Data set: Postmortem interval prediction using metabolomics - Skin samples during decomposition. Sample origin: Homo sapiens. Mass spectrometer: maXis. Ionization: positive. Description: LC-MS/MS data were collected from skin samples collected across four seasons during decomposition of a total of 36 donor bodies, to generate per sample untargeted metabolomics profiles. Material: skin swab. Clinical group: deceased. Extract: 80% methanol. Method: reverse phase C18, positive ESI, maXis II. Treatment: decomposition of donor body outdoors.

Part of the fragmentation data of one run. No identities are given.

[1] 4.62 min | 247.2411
121.067: 549 | 135.119: 796 | 149.130: 1132 | 163.137: 639 | 177.168: 426 | 192.179: 561 | 205.198: 527 | 228.101: 471 |
247.242: 10000

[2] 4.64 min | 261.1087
95.084: 571 | 133.081: 164 | 165.167: 296 | 183.148: 196 | 183.172: 1908 | 189.120: 169 | 201.199: 143 | 243.198: 312 |
261.107: 10000

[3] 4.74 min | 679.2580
163.146: 255 | 204.097: 255 | 221.077: 258 | 243.094: 292 | 244.124: 278 | 289.178: 281 | 300.243: 624 | 300.289: 4138 |
301.294: 790 | 334.231: 415 | 335.180: 358 | 337.047: 295 | 337.103: 5234 | 337.231: 246 | 338.103: 1194 | 349.197: 573 |
351.184: 358 | 351.211: 318 | 365.136: 10000 | 365.192: 266 | 366.111: 673 | 366.136: 1083 | 366.208: 269 | 367.141: 693 |
367.201: 432 | 368.112: 232 | 379.179: 255 | 383.182: 266

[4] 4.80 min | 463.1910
95.088: 270 | 131.096: 338 | 147.034: 338 | 160.992: 236 | 168.065: 309 | 170.071: 241 | 175.110: 256 | 209.145: 313 |
227.123: 328 | 243.090: 579 | 251.104: 236 | 255.158: 280 | 261.101: 304 | 267.157: 241 | 273.168: 328 | 291.082: 396 |
292.186: 270 | 293.228: 265 | 341.149: 251 | 347.076: 270 | 347.110: 536 | 425.226: 415 | 425.252: 280 | 461.150: 275 |
461.190: 270 | 461.255: 429 | 461.292: 309 | 463.193: 10000

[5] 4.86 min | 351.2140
95.079: 618 | 105.032: 911 | 113.125: 475 | 123.117: 507 | 137.043: 570 | 149.060: 507 | 158.106: 435 | 161.116: 412 |
181.158: 404 | 191.110: 451 | 196.132: 435 | 205.059: 546 | 205.118: 1331 | 217.075: 475 | 221.112: 515 | 249.081: 428 |
263.124: 950 | 277.141: 1306 | 278.155: 475 | 287.177: 420 | 293.206: 428 | 315.194: 1322 | 333.211: 2146 | 335.180: 792 |
335.211: 657 | 335.285: 586 | 349.195: 4680 | 351.211: 10000

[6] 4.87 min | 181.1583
93.074: 516 | 95.087: 134 | 97.963: 396 | 121.107: 339 | 122.107: 368 | 124.115: 226 | 125.101: 375 | 126.084: 283 |
148.129: 446 | 159.966: 375 | 163.145: 3799 | 164.135: 460 | 164.157: 375 | 181.155: 10000

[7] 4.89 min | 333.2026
95.086: 1064 | 97.068: 561 | 105.013: 586 | 105.031: 871 | 105.072: 569 | 121.105: 544 | 125.094: 486 | 149.025: 1282 |
149.056: 7227 | 149.095: 486 | 149.182: 461 | 150.062: 762 | 161.098: 503 | 171.090: 486 | 187.148: 519 | 197.009: 519 |
204.103: 553 | 207.092: 519 | 208.099: 1072 | 219.141: 469 | 223.099: 519 | 233.094: 519 | 279.222: 1332 | 292.227: 503 |
296.211: 536 | 315.197: 628 | 317.215: 553 | 333.200: 10000

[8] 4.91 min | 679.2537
195.100: 228 | 249.119: 202 | 300.293: 251 | 333.201: 218 | 335.079: 278 | 337.104: 4978 | 338.108: 1032 | 351.165: 250 |
351.216: 798 | 365.133: 10000 | 365.187: 346 | 365.229: 229 | 366.141: 2059 | 367.144: 869 | 367.210: 1287 | 368.210: 263

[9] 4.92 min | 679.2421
179.109: 239 | 195.083: 293 | 223.090: 291 | 300.282: 212 | 333.191: 266 | 335.104: 268 | 335.193: 414 | 335.223: 310 |
336.203: 310 | 337.025: 283 | 337.105: 5142 | 337.213: 210 | 338.107: 786 | 349.209: 258 | 365.134: 10000 | 365.194: 316 |
366.135: 2241 | 367.103: 206 | 367.142: 624 | 367.167: 449 | 367.208: 1198 | 367.263: 222 | 368.214: 274 | 445.233: 204 |
676.396: 216 | 677.210: 241

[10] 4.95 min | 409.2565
136.121: 274 | 137.067: 288 | 150.078: 331 | 159.115: 307 | 178.125: 265 | 181.127: 388 | 195.129: 269 | 200.076: 265 |
203.146: 284 | 204.152: 251 | 205.121: 459 | 222.161: 246 | 233.067: 279 | 258.041: 322 | 259.039: 336 | 280.139: 317 |
281.168: 284 | 309.204: 265 | 314.215: 312 | 317.253: 265 | 357.199: 246 | 389.253: 303 | 401.073: 284 | 406.484: 317 |
407.212: 785 | 407.236: 709 | 407.335: 359 | 409.256: 10000

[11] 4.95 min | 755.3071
165.087: 346 | 183.107: 311 | 193.102: 342 | 230.100: 311 | 253.150: 1310 | 302.186: 311 | 313.133: 464 | 313.170: 489 |
317.136: 381 | 335.170: 489 | 349.181: 349 | 395.187: 531 | 409.239: 461 | 409.265: 684 | 427.190: 478 | 455.210: 318 |
515.214: 757 | 516.230: 440 | 575.202: 548 | 575.249: 482 | 635.267: 956 | 636.224: 339 | 636.283: 698 | 637.286: 436 |
695.277: 2126 | 696.297: 1407 | 697.295: 538 | 755.313: 10000

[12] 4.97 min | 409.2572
99.081: 421 | 115.079: 297 | 119.082: 297 | 149.064: 324 | 159.102: 292 | 163.080: 405 | 163.102: 319 | 167.170: 324 |
178.118: 313 | 196.157: 454 | 203.112: 346 | 203.144: 292 | 209.149: 351 | 213.114: 410 | 223.206: 297 | 250.251: 330 |
274.192: 475 | 293.187: 297 | 294.119: 324 | 319.197: 319 | 322.230: 319 | 339.223: 335 | 391.238: 492 | 393.250: 308 |
407.157: 443 | 407.236: 1793 | 407.335: 481 | 409.257: 10000

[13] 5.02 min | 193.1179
91.052: 625 | 111.118: 872 | 116.013: 855 | 133.110: 1365 | 151.102: 938 | 165.108: 592 | 189.036: 773 | 193.115: 10000

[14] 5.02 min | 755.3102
166.096: 363 | 169.101: 487 | 211.116: 345 | 211.142: 358 | 249.163: 345 | 253.141: 487 | 253.162: 1005 | 305.169: 367 |
335.229: 372 | 349.196: 319 | 365.132: 354 | 409.237: 663 | 410.255: 336 | 411.228: 434 | 439.230: 456 | 443.233: 336 |
455.204: 482 | 515.193: 385 | 515.230: 319 | 576.249: 420 | 635.261: 867 | 636.183: 341 | 636.274: 513 | 695.285: 2505 |
696.280: 606 | 711.909: 363 | 753.299: 319 | 755.309: 10000

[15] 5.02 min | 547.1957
125.093: 602 | 153.128: 353 | 169.124: 421 | 209.111: 353 | 233.072: 2424 | 245.142: 410 | 246.120: 343 | 262.098: 742 |
307.096: 1017 | 329.157: 415 | 333.168: 555 | 333.187: 597 | 335.217: 1371 | 337.103: 10000 | 338.096: 1464 | 339.109: 550 |
340.190: 348 | 387.236: 374 | 461.286: 400 | 499.258: 369 | 511.301: 472 | 526.279: 410 | 529.328: 753 | 544.378: 493 |
544.435: 431 | 545.274: 706 | 545.348: 608 | 545.411: 358

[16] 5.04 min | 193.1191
109.103: 877 | 133.104: 540 | 135.114: 756 | 139.080: 1107 | 149.049: 594 | 165.124: 648 | 175.090: 837 | 189.030: 634 |
189.052: 985 | 193.120: 10000

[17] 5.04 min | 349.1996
101.022: 356 | 163.036: 536 | 166.093: 439 | 179.151: 439 | 189.089: 1228 | 203.102: 4551 | 217.104: 427 | 219.093: 924 |
220.146: 420 | 221.117: 433 | 233.120: 401 | 245.111: 414 | 247.134: 478 | 249.111: 401 | 263.121: 420 | 275.123: 9023 |
276.119: 1177 | 303.132: 504 | 303.152: 491 | 305.168: 375 | 329.234: 368 | 331.194: 1112 | 332.187: 446 | 333.305: 368 |
347.151: 634 | 347.186: 1002 | 347.273: 446 | 349.197: 10000

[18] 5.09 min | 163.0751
105.032: 5620 | 109.096: 812 | 163.073: 10000

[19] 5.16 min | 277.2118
95.068: 5520 | 105.024: 5360 | 107.072: 9040 | 109.105: 5440 | 117.057: 4560 | 121.102: 4320 | 123.082: 6400 | 123.120: 10000 |
137.087: 4400 | 149.131: 5120 | 159.119: 4640 | 163.117: 4160 | 165.128: 5360 | 173.122: 5200 | 177.119: 3600 | 187.045: 4960 |
191.074: 5120 | 193.125: 4080 | 193.147: 4160 | 200.152: 4640 | 205.156: 4400 | 209.145: 4640 | 220.875: 4320 | 221.162: 4800 |
233.132: 3600 | 259.146: 6320 | 259.201: 4000 | 275.284: 4080

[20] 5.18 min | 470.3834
95.091: 350 | 107.074: 355 | 109.057: 398 | 109.100: 392 | 123.111: 355 | 149.051: 387 | 155.123: 631 | 168.142: 382 |
170.118: 2201 | 171.122: 408 | 186.142: 992 | 188.093: 541 | 188.128: 2412 | 228.195: 355 | 233.057: 488 | 259.131: 859 |
261.111: 2820 | 262.111: 1225 | 293.220: 679 | 298.269: 594 | 303.158: 424 | 368.284: 387 | 419.320: 392 | 454.285: 424 |
467.254: 398 | 468.265: 504 | 468.336: 753 | 470.379: 10000

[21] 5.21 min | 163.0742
105.036: 2306 | 163.075: 10000

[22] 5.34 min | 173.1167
116.110: 1248 | 137.083: 1578 | 173.120: 10000

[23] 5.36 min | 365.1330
95.084: 124 | 113.090: 69 | 131.092: 68 | 163.061: 73 | 193.075: 82 | 195.096: 211 | 196.108: 65 | 201.129: 92 |
205.104: 69 | 236.221: 72 | 243.103: 147 | 249.102: 76 | 251.165: 75 | 263.235: 72 | 265.152: 76 | 278.224: 90 |
288.202: 76 | 317.185: 67 | 319.215: 74 | 321.246: 88 | 327.204: 124 | 329.242: 105 | 349.222: 69 | 363.128: 102 |
363.155: 146 | 363.215: 287 | 363.255: 157 | 365.131: 10000

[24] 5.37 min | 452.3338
110.059: 721 | 138.056: 634 | 154.122: 674 | 155.047: 778 | 159.069: 666 | 168.067: 449 | 170.081: 10000 | 171.060: 569 |
171.084: 1564 | 172.122: 1404 | 194.125: 602 | 223.196: 457 | 235.134: 465 | 238.187: 674 | 280.233: 585 | 293.181: 529 |
293.213: 505 | 311.204: 706 | 311.251: 1532 | 312.262: 682 | 331.105: 449 | 340.183: 441 | 351.197: 706 | 400.213: 441 |
434.273: 465 | 450.179: 666 | 450.321: 1732 | 452.335: 9287

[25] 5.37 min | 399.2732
81.057: 1362 | 115.038: 1221 | 135.117: 1221 | 149.107: 1239 | 177.130: 1752 | 179.075: 1381 | 179.138: 3735 | 195.117: 1451 |
196.138: 1381 | 215.021: 1221 | 223.092: 2053 | 225.114: 1186 | 229.137: 2460 | 238.211: 1274 | 257.142: 1221 | 277.216: 8706 |
281.155: 1469 | 281.174: 1947 | 282.207: 1664 | 283.113: 2920 | 299.112: 1362 | 299.181: 2673 | 363.247: 10000 | 364.258: 2124 |
381.259: 2424 | 383.253: 1433 | 397.293: 1239 | 397.326: 1274

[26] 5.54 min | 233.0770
93.074: 175 | 95.081: 128 | 108.093: 140 | 121.055: 202 | 123.111: 170 | 133.089: 86 | 137.138: 147 | 215.119: 103 |
215.135: 133 | 217.190: 214 | 229.077: 128 | 233.077: 10000

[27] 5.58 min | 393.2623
111.070: 551 | 122.091: 551 | 135.116: 723 | 150.019: 706 | 155.102: 500 | 161.135: 1223 | 167.039: 853 | 178.992: 526 |
181.094: 1016 | 182.064: 551 | 187.130: 612 | 197.072: 629 | 197.145: 508 | 199.109: 594 | 207.091: 543 | 209.115: 534 |
224.159: 439 | 239.164: 474 | 247.084: 491 | 253.065: 482 | 291.147: 603 | 307.197: 586 | 309.159: 457 | 341.144: 500 |
359.228: 526 | 391.220: 1370 | 391.252: 1584 | 393.259: 10000

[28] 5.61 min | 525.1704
104.104: 4002 | 139.111: 2458 | 149.062: 3159 | 176.066: 2737 | 184.072: 8496 | 186.082: 2843 | 212.119: 2631 | 213.144: 2807 |
223.209: 2773 | 227.104: 2528 | 234.162: 2983 | 245.174: 2631 | 251.123: 4775 | 251.165: 2492 | 253.152: 2703 | 261.108: 3123 |
267.162: 3544 | 277.225: 2843 | 293.174: 2492 | 305.100: 5161 | 316.218: 3650 | 337.092: 4248 | 359.211: 2561 | 391.248: 2458 |
409.139: 3790 | 522.341: 5720 | 522.401: 3299 | 523.325: 10000

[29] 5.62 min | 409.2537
163.074: 371 | 169.049: 407 | 225.061: 350 | 252.156: 454 | 253.117: 386 | 263.100: 350 | 265.115: 381 | 269.140: 480 |
270.149: 559 | 277.217: 439 | 279.143: 397 | 279.168: 418 | 291.178: 418 | 293.172: 548 | 297.158: 564 | 309.181: 663 |
321.164: 10000 | 322.174: 2491 | 380.337: 355 | 391.145: 345 | 391.202: 590 | 391.254: 1619 | 392.245: 402 | 392.263: 569 |
407.168: 522 | 407.240: 987 | 407.362: 574 | 409.256: 8013

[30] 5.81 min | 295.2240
81.073: 1020 | 93.067: 2600 | 95.084: 718 | 97.095: 862 | 108.030: 704 | 113.088: 1006 | 137.100: 704 | 142.155: 920 |
150.092: 704 | 177.087: 819 | 177.129: 762 | 180.148: 776 | 189.132: 833 | 192.112: 790 | 203.148: 747 | 219.216: 804 |
241.190: 1207 | 249.218: 2097 | 259.210: 1221 | 275.201: 1897 | 275.237: 762 | 276.202: 704 | 277.211: 4856 | 278.218: 1250 |
279.235: 4167 | 293.099: 1250 | 293.210: 4382 | 295.222: 10000
